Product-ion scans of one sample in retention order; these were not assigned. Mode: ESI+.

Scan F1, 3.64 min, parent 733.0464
115.0368: 173 | 127.0416: 36 | 131.0016: 348 |
149.0118: 171 | 167.0176: 35 | 377.0167: 218 |
540.0060: 46 | 602.0212: 75 | 622.0290: 672 |
623.0340: 41 | 624.0308: 53 | 644.0106: 999 |
645.0187: 104

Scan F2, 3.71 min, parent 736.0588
115.0361: 106 | 131.0029: 209 | 132.0049: 31 |
149.0125: 153 | 167.0233: 77 | 377.0149: 170 |
602.0199: 61 | 622.0315: 518 | 623.0327: 99 |
644.0090: 999 | 645.0110: 114

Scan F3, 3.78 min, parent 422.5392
82.9807: 76 | 98.9747: 150 | 112.9901: 98 |
131.0013: 999 | 132.0035: 76 | 149.0120: 419 |
167.0247: 107 | 184.0750: 74 | 265.9564: 51 |
269.9384: 89 | 349.9603: 56 | 350.9449: 56 |
373.9611: 48 | 393.9816: 71 | 395.9655: 48

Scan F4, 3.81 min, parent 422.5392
98.9744: 61 | 112.9912: 192 | 131.0010: 999 |
134.9926: 73 | 149.0118: 620 | 151.0073: 175 |
157.0211: 87 | 167.0234: 85 | 169.0183: 206 |
179.0016: 87 | 187.0292: 258 | 205.0395: 129 |
220.9365: 59 | 269.9337: 78 | 291.9422: 57 |
299.0826: 57 | 331.9600: 87 | 351.9581: 80 |
391.9832: 55 | 393.9641: 88 | 413.9807: 71 |
415.9591: 64

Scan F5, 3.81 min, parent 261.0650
95.0496: 75 | 98.9744: 60 | 100.9905: 66 |
105.0017: 183 | 105.0340: 77 | 112.9916: 165 |
123.0115: 108 | 126.9819: 39 | 131.0017: 999 |
149.0116: 341 | 150.0172: 38 | 150.9857: 51 |
151.0086: 92 | 164.9798: 52 | 166.9774: 62 |
167.0264: 83 | 168.9737: 42 | 169.0171: 239 |
182.9744: 37 | 184.9891: 36 | 187.0289: 171 |
197.0136: 41 | 200.9844: 64 | 205.0388: 66 |
212.9836: 37 | 223.0431: 43 | 259.1512: 37

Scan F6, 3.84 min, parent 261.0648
82.9812: 52 | 95.0512: 47 | 98.9792: 58 |
112.9907: 127 | 131.0009: 999 | 132.0049: 38 |
149.0125: 533 | 151.0073: 46 | 166.9774: 103 |
167.0239: 127 | 168.9746: 53 | 169.0193: 50 |
184.9888: 52 | 202.9988: 37 | 205.0397: 42 |
223.0513: 44

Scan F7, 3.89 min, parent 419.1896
98.9766: 74 | 100.9906: 40 | 112.9911: 79 |
116.9870: 51 | 131.0007: 397 | 149.0119: 92 |
167.0222: 44 | 304.9604: 41 | 393.9731: 49 |
413.9823: 62 | 415.9791: 40 | 419.1888: 999

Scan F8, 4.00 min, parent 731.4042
115.0370: 118 | 131.0012: 437 | 149.0112: 179 |
167.0231: 46 | 223.0436: 45 | 377.0191: 172 |
575.1269: 44 | 602.0214: 96 | 622.0275: 837 |
623.0347: 135 | 640.9911: 49 | 644.0129: 999 |
645.0363: 53 | 731.4028: 385

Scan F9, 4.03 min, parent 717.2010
555.1469: 999 | 556.1478: 443 | 557.1554: 90 |
622.0300: 47 | 717.1994: 727

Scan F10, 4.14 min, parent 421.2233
98.9759: 121 | 112.9919: 103 | 131.0016: 999 |
149.0116: 661 | 167.0256: 118 | 377.0183: 110 |
393.9733: 120

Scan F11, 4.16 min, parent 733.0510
115.0363: 147 | 131.0020: 417 | 149.0121: 176 |
167.0219: 81 | 299.2020: 51 | 377.0186: 225 |
621.9384: 42 | 622.0262: 675 | 623.0406: 80 |
624.0573: 38 | 644.0074: 999 | 645.0054: 96

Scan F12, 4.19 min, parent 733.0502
115.0374: 180 | 131.0015: 343 | 132.0052: 33 |
149.0111: 249 | 167.0243: 60 | 377.0152: 247 |
386.0256: 34 | 602.0222: 39 | 622.0308: 833 |
623.0306: 140 | 624.0245: 39 | 644.0109: 999 |
645.0139: 119 | 680.0015: 34

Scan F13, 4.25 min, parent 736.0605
115.0368: 63 | 131.0021: 268 | 149.0138: 46 |
167.0221: 51 | 177.0569: 33 | 377.0186: 94 |
602.0222: 72 | 622.0274: 389 | 623.0359: 88 |
644.0108: 999 | 645.0143: 145 | 646.0120: 34

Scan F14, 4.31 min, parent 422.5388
98.9751: 165 | 100.9919: 76 | 112.9896: 164 |
119.0034: 68 | 131.0014: 999 | 149.0124: 532 |
167.0208: 208 | 185.0366: 76 | 245.9351: 58 |
269.9358: 84 | 328.9947: 59 | 331.9542: 70 |
351.9609: 63 | 393.9679: 109 | 413.9684: 71 |
415.9750: 58

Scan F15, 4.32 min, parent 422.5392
82.9796: 47 | 98.9767: 127 | 112.9913: 204 |
119.0009: 70 | 125.9923: 54 | 131.0018: 999 |
133.0069: 56 | 149.0120: 641 | 150.0153: 54 |
167.0230: 170 | 286.9884: 51 | 297.9962: 61 |
333.9590: 64 | 393.9676: 63 | 395.9682: 46 |
413.9711: 80

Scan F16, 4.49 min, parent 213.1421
84.9619: 36 | 95.0061: 191 | 100.0207: 48 |
111.0375: 627 | 113.0182: 194 | 115.0173: 35 |
127.0323: 112 | 129.0479: 999 | 131.0010: 39 |
131.0251: 101 | 131.0476: 39 | 145.0417: 233 |
179.0997: 175 | 195.1340: 175 | 197.1104: 37 |
213.1434: 222

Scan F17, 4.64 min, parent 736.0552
115.0348: 72 | 131.0023: 181 | 149.0129: 97 |
377.0164: 122 | 599.5092: 46 | 602.0258: 40 |
622.0289: 357 | 623.0325: 51 | 644.0125: 999 |
645.0142: 228

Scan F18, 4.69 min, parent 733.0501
115.0366: 88 | 131.0021: 229 | 149.0142: 77 |
377.0159: 115 | 602.0305: 37 | 622.0272: 414 |
623.0346: 73 | 644.0096: 999 | 645.0161: 99

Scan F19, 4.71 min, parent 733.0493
115.0383: 161 | 131.0012: 148 | 149.0113: 140 |
377.0143: 68 | 602.0245: 40 | 622.0320: 387 |
623.0307: 53 | 644.0101: 999 | 645.0142: 133

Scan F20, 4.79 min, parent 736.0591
115.0358: 149 | 131.0019: 269 | 149.0116: 76 |
169.1322: 37 | 197.1311: 41 | 223.0496: 34 |
253.1971: 90 | 271.2075: 45 | 296.1988: 46 |
342.1808: 31 | 377.0181: 62 | 599.5011: 67 |
602.0238: 32 | 622.0273: 368 | 623.0297: 81 |
644.0092: 999 | 645.0143: 181 | 646.0167: 40

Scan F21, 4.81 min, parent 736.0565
115.0357: 157 | 131.0025: 263 | 149.0105: 110 |
377.0163: 147 | 582.0384: 33 | 599.5065: 80 |
602.0225: 59 | 622.0284: 499 | 623.0331: 70 |
644.0110: 999 | 645.0126: 197

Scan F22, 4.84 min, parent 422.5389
86.9757: 81 | 100.9917: 117 | 112.9921: 170 |
131.0009: 999 | 132.0043: 96 | 134.9950: 51 |
149.0116: 582 | 150.0159: 55 | 151.0125: 54 |
167.0248: 158 | 248.9830: 71 | 257.1066: 68 |
290.9302: 50 | 291.9419: 67 | 331.9520: 96 |
351.9641: 82 | 373.9667: 73 | 393.9697: 85 |
413.9732: 97 | 415.9732: 72

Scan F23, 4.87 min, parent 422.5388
98.9762: 253 | 100.9910: 96 | 112.9904: 101 |
116.9870: 65 | 131.0021: 999 | 133.0054: 59 |
134.9924: 60 | 149.0121: 583 | 151.0043: 82 |
167.0233: 214 | 245.9360: 58 | 250.9083: 72 |
290.0036: 66 | 297.9875: 87 | 331.9604: 70 |
393.9693: 115 | 415.9752: 111

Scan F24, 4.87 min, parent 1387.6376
129.0537: 33 | 145.0497: 40 | 147.0652: 93 |
163.0608: 67 | 253.1940: 51 | 271.2057: 84 |
273.0983: 92 | 309.1188: 189 | 325.1123: 70 |
395.2952: 54 | 413.3057: 521 | 414.3093: 164 |
431.3157: 999 | 432.3188: 334 | 433.3252: 42 |
471.1699: 75 | 575.3602: 67 | 593.3704: 188 |
594.3726: 59 | 737.4088: 48 | 739.4280: 36 |
755.4249: 67

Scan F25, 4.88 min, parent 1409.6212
655.2025: 71 | 1409.6156: 999

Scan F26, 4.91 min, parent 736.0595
85.0286: 43 | 115.0367: 48 | 129.0558: 64 |
131.0023: 76 | 147.0668: 40 | 149.0123: 81 |
157.1019: 35 | 253.1956: 256 | 254.2027: 58 |
271.2056: 999 | 272.2084: 161 | 355.2628: 175 |
377.0141: 45 | 395.2949: 36 | 411.2837: 31 |
413.3054: 679 | 414.3098: 153 | 431.3158: 838 |
432.3199: 139 | 471.1844: 35 | 599.5048: 78 |
622.0327: 169 | 644.0085: 349 | 645.0051: 38 |
651.2485: 78 | 651.7474: 50

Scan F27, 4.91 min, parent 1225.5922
129.0545: 37 | 147.0649: 85 | 163.0606: 37 |
253.1951: 52 | 271.2059: 174 | 272.2094: 35 |
273.0974: 35 | 309.1176: 101 | 355.2629: 35 |
395.2936: 40 | 413.3053: 484 | 414.3087: 136 |
431.3156: 999 | 432.3195: 288 | 433.3236: 49 |
575.3577: 52 | 593.3676: 96 | 594.3708: 30

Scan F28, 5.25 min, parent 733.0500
115.0370: 103 | 131.0026: 71 | 149.0124: 109 |
377.0178: 207 | 602.0135: 40 | 622.0289: 365 |
623.0354: 62 | 644.0093: 999 | 645.0148: 37

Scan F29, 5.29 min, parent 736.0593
115.0366: 91 | 131.0047: 54 | 149.0126: 63 |
377.0182: 105 | 599.5066: 84 | 622.0272: 248 |
623.0328: 34 | 644.0093: 999 | 645.0135: 161

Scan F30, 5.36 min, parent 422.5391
98.9755: 85 | 112.9916: 161 | 131.0022: 999 |
149.0121: 410 | 167.0212: 169 | 247.9366: 44 |
269.9380: 48 | 289.9417: 41 | 331.9555: 123 |
373.9776: 45 | 393.9696: 104 | 415.9723: 69

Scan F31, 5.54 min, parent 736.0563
115.0372: 46 | 131.0015: 115 | 149.0118: 47 |
167.0208: 34 | 377.0157: 51 | 599.5060: 189 |
602.0173: 39 | 622.0283: 294 | 623.0313: 38 |
644.0101: 999 | 645.0149: 194

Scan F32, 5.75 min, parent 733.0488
115.0372: 104 | 131.0014: 200 | 149.0104: 65 |
377.0199: 58 | 622.0294: 390 | 644.0134: 999 |
645.0151: 102

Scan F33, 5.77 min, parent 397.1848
115.9581: 62 | 131.0018: 61 | 140.0668: 43 |
149.0089: 48 | 194.9353: 41 | 232.9657: 40 |
311.1447: 59 | 373.9643: 47 | 397.1838: 999

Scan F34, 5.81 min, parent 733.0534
115.0372: 89 | 131.0040: 132 | 149.0113: 121 |
151.0070: 92 | 167.0276: 55 | 184.0728: 71 |
377.0210: 81 | 622.0312: 407 | 623.0327: 71 |
644.0078: 999 | 645.0111: 182

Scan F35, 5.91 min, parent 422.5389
82.9805: 101 | 98.9774: 127 | 112.9921: 243 |
131.0018: 999 | 149.0110: 525 | 151.0137: 76 |
167.0232: 132 | 237.1096: 61 | 247.9323: 62 |
287.9426: 82 | 311.9512: 86 | 329.9624: 62 |
331.9539: 83 | 393.9749: 132 | 413.9801: 60 |
415.9777: 73

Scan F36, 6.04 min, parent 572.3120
86.0974: 92 | 104.1068: 177 | 170.1548: 52 |
184.0735: 999 | 185.0787: 54 | 518.3293: 52 |
519.3230: 43 | 537.3391: 46 | 572.3160: 141

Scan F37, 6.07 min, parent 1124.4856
140.0693: 56 | 152.0696: 91 | 170.0792: 70 |
220.0357: 64 | 335.2593: 384 | 336.2648: 66 |
458.2720: 66 | 476.2820: 163 | 477.2742: 68 |
536.2784: 156 | 554.2852: 999 | 555.2902: 297 |
556.3098: 67 | 584.2985: 200 | 585.2991: 53 |
586.3100: 49 | 602.3090: 200 | 603.3042: 49 |
620.3191: 79 | 764.3636: 94 | 800.3786: 93 |
801.3838: 43 | 962.4158: 48 | 1124.4855: 123

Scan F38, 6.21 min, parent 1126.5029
220.0382: 308 | 250.0468: 72 | 268.0599: 51 |
337.2747: 999 | 338.2777: 244 | 339.2849: 38 |
448.1241: 40 | 556.3039: 306 | 557.3088: 125 |
586.3138: 120 | 604.3197: 80 | 640.3451: 37 |
784.4117: 33 | 790.2452: 43 | 803.4050: 34 |
964.4393: 35 | 1108.4866: 42 | 1126.5020: 83

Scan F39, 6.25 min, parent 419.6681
100.9915: 228 | 131.0015: 972 | 149.0126: 999 |
167.0225: 370 | 349.9672: 140 | 393.9725: 167

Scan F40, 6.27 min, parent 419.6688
98.9746: 275 | 130.9999: 999 | 149.0128: 550 |
167.0207: 149 | 276.9161: 145 | 393.9738: 233

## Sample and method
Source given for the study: food metagenome
Instrument: maXis
Preparation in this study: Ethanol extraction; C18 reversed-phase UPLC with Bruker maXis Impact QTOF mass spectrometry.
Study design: Untargeted metabolomics of food samples from a human diet study, extracted with ethanol and analysed by LC-MS on a QTOF instrument.
Method: C18 RP-UPLC, Bruker maXis Impact QTOF
Extract: ethanol
Material: food
Dataset: ONR - Human Diet - QTOF
Repository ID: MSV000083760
